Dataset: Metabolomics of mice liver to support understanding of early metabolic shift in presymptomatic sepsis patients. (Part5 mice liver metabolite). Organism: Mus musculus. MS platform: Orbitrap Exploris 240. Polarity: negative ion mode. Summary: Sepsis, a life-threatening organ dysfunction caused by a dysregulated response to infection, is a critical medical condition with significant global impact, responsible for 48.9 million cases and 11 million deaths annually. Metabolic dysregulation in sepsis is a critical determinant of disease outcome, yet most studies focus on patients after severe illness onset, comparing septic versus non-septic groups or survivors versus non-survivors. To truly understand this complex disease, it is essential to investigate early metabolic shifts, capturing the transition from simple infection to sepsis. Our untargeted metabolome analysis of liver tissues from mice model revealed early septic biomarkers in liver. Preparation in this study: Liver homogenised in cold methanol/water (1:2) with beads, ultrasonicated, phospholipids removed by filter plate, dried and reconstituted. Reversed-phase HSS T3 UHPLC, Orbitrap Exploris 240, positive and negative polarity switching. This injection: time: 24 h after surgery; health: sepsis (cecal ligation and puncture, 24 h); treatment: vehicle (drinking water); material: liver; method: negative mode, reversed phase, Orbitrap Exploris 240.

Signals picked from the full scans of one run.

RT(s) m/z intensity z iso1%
526 223.902 7.0e4 - -
526 171.879 3.9e4 - -
526 270.971 3.7e4 - -
527 388.155 1.3e5 - -
528 255.929 1.4e5 - -
528 494.228 6.3e4 - -
528 346.864 4.9e4 - -
528 239.067 4.0e4 - -
528 297.925 3.7e4 - -
528 130.944 2.7e5 - -
528 725.149 2.4e5 1 35
528 539.173 1.9e5 - -
528 624.215 1.9e5 - -
528 527.275 1.8e5 1 29
528 703.166 1.5e5 1 39
528 620.222 1.4e5 1 51
528 715.199 1.3e5 1 50
528 793.136 1.3e5 - -
528 110.976 1.2e5 - -
528 761.198 1.2e5 1 45
528 647.131 9.9e4 - -
528 692.204 8.5e4 - -
528 146.966 8.5e4 - -
528 217.952 8.2e4 - -
528 574.225 7.9e4 - -
528 152.978 7.6e4 - -
528 551.198 7.4e4 - -
528 185.947 7.1e4 - -
528 353.200 6.7e4 - -
528 537.251 6.4e4 - -
528 649.131 5.9e4 - -
528 509.235 5.7e4 - -
528 187.098 5.4e4 - -
528 501.275 5.3e4 - -
528 553.212 5.1e4 - -
528 187.936 4.4e4 - -
528 100.953 4.3e4 - -
528 401.959 4.0e4 - -
529 537.176 2.7e5 - -
529 410.299 2.4e5 - -
529 913.587 2.2e5 1 64
529 456.304 2.2e5 - -
529 501.202 2.1e5 - -
529 609.251 2.0e5 - -
529 91.514 1.7e5 - -
529 496.285 1.6e5 - -
529 737.496 1.6e5 - -
529 265.148 1.5e5 - -
529 598.239 1.5e5 1 37
529 118.993 1.4e5 - -
529 188.941 1.4e5 - -
529 523.289 1.4e5 - -
529 560.183 1.4e5 - -
529 647.206 1.3e5 - -
529 469.264 1.3e5 - -
529 390.906 1.3e5 1 32
529 157.931 1.2e5 - -
529 203.087 1.2e5 - -
529 565.239 1.2e5 - -
529 113.989 1.1e5 - -
529 555.196 1.1e5 - -
529 677.238 9.9e4 - -
529 495.267 9.9e4 - -
529 569.306 8.1e4 - -
529 839.140 7.9e4 - -
529 554.196 7.9e4 - -
529 203.074 7.8e4 - -
529 615.194 7.2e4 - -
529 935.510 6.6e4 1 91
529 572.146 6.3e4 - -
529 655.165 6.1e4 - -
529 442.166 5.7e4 - -
529 518.309 5.0e4 - -
529 186.114 4.9e4 - -
529 175.942 4.8e4 - -
529 186.934 4.1e4 - -
529 94.917 3.7e4 - -
530 548.195 2.4e5 1 45
530 615.268 1.9e5 1 50
530 403.953 1.7e5 1 30
530 559.176 1.5e5 - -
530 455.188 1.3e5 - -
530 376.891 1.2e5 - -
530 561.232 1.1e5 - -
530 300.920 9.2e4 - -
530 611.155 8.2e4 - -
530 687.193 7.9e4 - -
530 503.198 6.5e4 - -
530 562.181 5.7e4 - -
530 84.991 5.1e4 - -
530 803.091 4.5e4 - -
530 293.178 4.3e4 - -
530 189.940 3.6e4 - -
530 569.206 1.8e5 1 42
530 394.152 1.6e5 - -
530 393.250 1.2e5 - -
530 92.920 9.2e4 - -
530 229.937 8.5e4 - -
530 683.255 6.8e4 - -
530 101.981 6.8e4 - -
